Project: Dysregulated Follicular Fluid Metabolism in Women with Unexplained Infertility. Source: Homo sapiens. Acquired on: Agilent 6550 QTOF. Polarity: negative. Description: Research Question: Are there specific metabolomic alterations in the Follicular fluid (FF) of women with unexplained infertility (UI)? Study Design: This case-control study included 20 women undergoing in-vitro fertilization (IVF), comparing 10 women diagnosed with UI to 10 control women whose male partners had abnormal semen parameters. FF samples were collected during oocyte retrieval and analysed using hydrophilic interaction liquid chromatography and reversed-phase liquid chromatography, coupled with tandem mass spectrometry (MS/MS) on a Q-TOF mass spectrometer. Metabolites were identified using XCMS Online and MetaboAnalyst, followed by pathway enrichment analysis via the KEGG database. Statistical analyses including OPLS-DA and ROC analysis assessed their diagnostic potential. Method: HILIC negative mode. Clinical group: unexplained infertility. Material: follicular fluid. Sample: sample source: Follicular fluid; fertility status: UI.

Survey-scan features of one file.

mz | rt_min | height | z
152.884 | 17.41 | 3.6e2 | -
218.808 | 17.46 | 8.6e2 | -
234.933 | 17.46 | 6.1e2 | -
148.950 | 17.49 | 4.5e2 | -
167.835 | 17.49 | 3.1e2 | -
215.811 | 17.49 | 2.9e2 | -
216.808 | 17.51 | 6.2e2 | -
202.919 | 17.51 | 3.3e2 | -
200.919 | 17.54 | 7.1e2 | -
177.844 | 17.54 | 4.6e2 | -
284.944 | 17.54 | 3.7e2 | -
258.769 | 17.56 | 5.4e2 | -
185.876 | 17.56 | 5.0e2 | -
127.040 | 17.56 | 3.5e2 | -
341.833 | 17.56 | 2.8e2 | -
203.799 | 17.57 | 9.2e2 | -
255.232 | 17.57 | 5.8e2 | -
152.979 | 17.57 | 5.7e2 | -
112.904 | 17.57 | 2.8e2 | -
141.869 | 17.61 | 6.3e2 | -
345.090 | 17.61 | 5.6e2 | -
143.867 | 17.61 | 5.0e2 | -
301.949 | 17.61 | 3.5e2 | -
257.067 | 17.65 | 6.8e2 | -
299.831 | 17.65 | 5.1e2 | -
260.787 | 17.69 | 6.6e2 | -
317.094 | 17.69 | 3.7e2 | -
256.953 | 17.70 | 9.6e2 | -
103.919 | 17.70 | 6.5e2 | -
140.918 | 17.70 | 6.2e2 | -
208.934 | 17.72 | 6.1e2 | -
206.820 | 17.72 | 4.7e2 | -
258.921 | 17.74 | 8.0e2 | -
325.019 | 17.74 | 5.9e2 | -
257.069 | 17.75 | 8.2e2 | -
123.008 | 17.75 | 4.6e2 | -
136.862 | 17.77 | 6.8e2 | -
193.053 | 17.77 | 6.4e2 | -
171.020 | 17.77 | 5.2e2 | -
115.920 | 17.77 | 3.6e2 | -
274.052 | 17.77 | 3.6e2 | -
248.043 | 17.80 | 9.9e2 | -
124.991 | 17.84 | 2.8e2 | -
256.771 | 17.88 | 1.0e3 | -
263.849 | 17.88 | 8.0e2 | -
216.809 | 17.88 | 6.0e2 | -
122.026 | 17.88 | 4.9e2 | -
263.889 | 17.88 | 3.7e2 | -
316.878 | 17.88 | 3.5e2 | -
311.884 | 17.89 | 5.6e2 | -
214.811 | 17.89 | 3.3e2 | -
214.926 | 17.91 | 5.3e2 | -
270.794 | 17.91 | 3.1e2 | -
203.830 | 17.93 | 4.5e2 | -
202.829 | 17.94 | 6.6e2 | -
137.025 | 17.94 | 4.2e2 | -
261.811 | 17.96 | 8.6e2 | -
217.812 | 17.96 | 6.4e2 | -
206.974 | 17.96 | 6.1e2 | -
272.963 | 17.96 | 4.4e2 | -
307.938 | 17.96 | 3.6e2 | -
270.964 | 17.99 | 1.0e3 | -
202.961 | 17.99 | 4.8e2 | -
218.932 | 17.99 | 4.4e2 | -
272.909 | 17.99 | 4.0e2 | -
115.920 | 17.99 | 3.0e2 | -
152.859 | 18.08 | 5.4e2 | -
331.919 | 18.08 | 4.2e2 | -
284.942 | 18.08 | 3.4e2 | -
258.922 | 18.09 | 9.3e2 | -
155.911 | 18.09 | 9.0e2 | -
232.931 | 18.09 | 6.2e2 | -
320.742 | 18.09 | 3.8e2 | -
180.971 | 18.11 | 6.5e2 | -
172.927 | 18.11 | 6.1e2 | -
203.082 | 18.11 | 5.4e2 | -
123.008 | 18.11 | 4.2e2 | -
261.813 | 18.15 | 1.0e3 | -
138.920 | 18.15 | 8.0e2 | -
268.799 | 18.15 | 7.8e2 | -
214.928 | 18.15 | 7.1e2 | -
196.944 | 18.15 | 5.6e2 | -
132.994 | 18.15 | 3.7e2 | -
236.898 | 18.15 | 3.3e2 | -
202.054 | 18.15 | 3.2e2 | -
136.891 | 18.18 | 6.0e2 | -
203.832 | 18.18 | 5.3e2 | -
134.988 | 18.18 | 4.9e2 | -
204.822 | 18.22 | 7.5e2 | -
172.958 | 18.22 | 6.0e2 | -
348.884 | 18.22 | 3.5e2 | -
280.938 | 18.26 | 1.1e3 | -
252.901 | 18.26 | 6.5e2 | -
218.931 | 18.28 | 6.8e2 | -
130.963 | 18.28 | 6.7e2 | -
177.841 | 18.28 | 5.5e2 | -
301.826 | 18.28 | 4.1e2 | -
224.840 | 18.28 | 3.1e2 | -
141.869 | 18.30 | 7.7e2 | -
356.920 | 18.30 | 6.9e2 | -
341.831 | 18.30 | 3.4e2 | -
146.024 | 18.31 | 6.0e2 | -
112.906 | 18.31 | 4.7e2 | -
143.866 | 18.31 | 4.2e2 | -
177.016 | 18.31 | 3.8e2 | -
270.911 | 18.35 | 8.1e2 | -
332.918 | 18.35 | 4.3e2 | -
185.875 | 18.35 | 3.7e2 | -
310.881 | 18.36 | 9.8e2 | -
310.914 | 18.36 | 5.4e2 | -
208.935 | 18.36 | 5.1e2 | -
110.908 | 18.36 | 4.8e2 | -
408.902 | 18.36 | 3.4e2 | -
348.888 | 18.41 | 5.7e2 | -
270.799 | 18.41 | 5.4e2 | -
264.781 | 18.45 | 1.1e3 | -
214.925 | 18.45 | 6.4e2 | -
250.904 | 18.45 | 6.0e2 | -
218.806 | 18.45 | 5.6e2 | -
346.889 | 18.47 | 1.1e3 | -
206.822 | 18.47 | 6.9e2 | -
266.779 | 18.47 | 6.2e2 | -
171.020 | 18.47 | 5.6e2 | -
194.811 | 18.47 | 3.1e2 | -
298.742 | 18.47 | 3.0e2 | -
178.824 | 18.49 | 5.8e2 | -
180.973 | 18.50 | 7.8e2 | -
232.932 | 18.50 | 7.3e2 | -
203.830 | 18.50 | 4.7e2 | -
264.987 | 18.50 | 2.8e2 | -
236.898 | 18.52 | 4.8e2 | -
175.829 | 18.55 | 1.1e3 | -
248.043 | 18.55 | 6.5e2 | -
202.918 | 18.55 | 6.3e2 | -
158.920 | 18.55 | 6.1e2 | -
157.908 | 18.55 | 6.1e2 | -
269.967 | 18.55 | 3.1e2 | -
371.907 | 18.57 | 8.4e2 | -
156.956 | 18.57 | 8.1e2 | -
258.921 | 18.57 | 7.9e2 | -
127.003 | 18.57 | 4.8e2 | -
113.024 | 18.57 | 3.2e2 | -
258.766 | 18.61 | 9.3e2 | -
208.934 | 18.61 | 6.9e2 | -
138.965 | 18.61 | 4.3e2 | -
199.954 | 18.61 | 3.7e2 | -
260.787 | 18.64 | 1.0e3 | -
205.839 | 18.64 | 3.2e2 | -
133.887 | 18.68 | 6.7e2 | -
298.906 | 18.68 | 6.6e2 | -
307.939 | 18.68 | 4.2e2 | -
286.881 | 18.68 | 2.9e2 | -
262.858 | 18.70 | 3.9e2 | -
299.830 | 18.72 | 4.2e2 | -
301.828 | 18.72 | 3.9e2 | -
121.029 | 18.75 | 6.0e2 | -
115.920 | 18.75 | 4.3e2 | -
310.881 | 18.77 | 1.1e3 | -
162.020 | 18.77 | 8.6e2 | -
313.879 | 18.77 | 8.1e2 | -
204.957 | 18.77 | 5.5e2 | -
158.952 | 18.81 | 9.6e2 | -
254.769 | 18.81 | 9.3e2 | -
266.802 | 18.81 | 6.9e2 | -
153.869 | 18.81 | 4.9e2 | -
214.926 | 18.81 | 4.5e2 | -
116.993 | 18.81 | 3.8e2 | -
292.895 | 18.81 | 3.3e2 | -
253.827 | 18.85 | 1.0e3 | -
268.801 | 18.85 | 8.2e2 | -
248.924 | 18.85 | 7.3e2 | -
268.968 | 18.85 | 7.3e2 | -
316.877 | 18.85 | 7.2e2 | -
170.988 | 18.85 | 5.9e2 | -
316.723 | 18.85 | 3.5e2 | -
230.987 | 18.85 | 3.4e2 | -
156.952 | 18.87 | 6.1e2 | -
320.744 | 18.87 | 4.4e2 | -
260.762 | 18.89 | 7.2e2 | -
152.978 | 18.89 | 7.1e2 | -
152.859 | 18.89 | 4.7e2 | -
203.082 | 18.89 | 3.0e2 | -
220.927 | 18.93 | 8.8e2 | -
254.939 | 18.93 | 8.5e2 | -
116.996 | 18.93 | 2.8e2 | -
120.938 | 18.96 | 5.9e2 | -
356.915 | 18.96 | 4.6e2 | -
150.982 | 18.99 | 8.1e2 | -
265.849 | 18.99 | 7.6e2 | -
208.937 | 18.99 | 4.9e2 | -
155.866 | 18.99 | 4.7e2 | -
292.895 | 18.99 | 3.5e2 | -
112.985 | 19.03 | 9.0e2 | -
150.887 | 19.05 | 9.0e2 | -
260.782 | 19.05 | 8.9e2 | -
123.008 | 19.05 | 4.9e2 | -
250.903 | 19.05 | 4.6e2 | -
311.883 | 19.06 | 7.8e2 | -
152.884 | 19.06 | 6.1e2 | -
264.990 | 19.06 | 2.6e2 | -
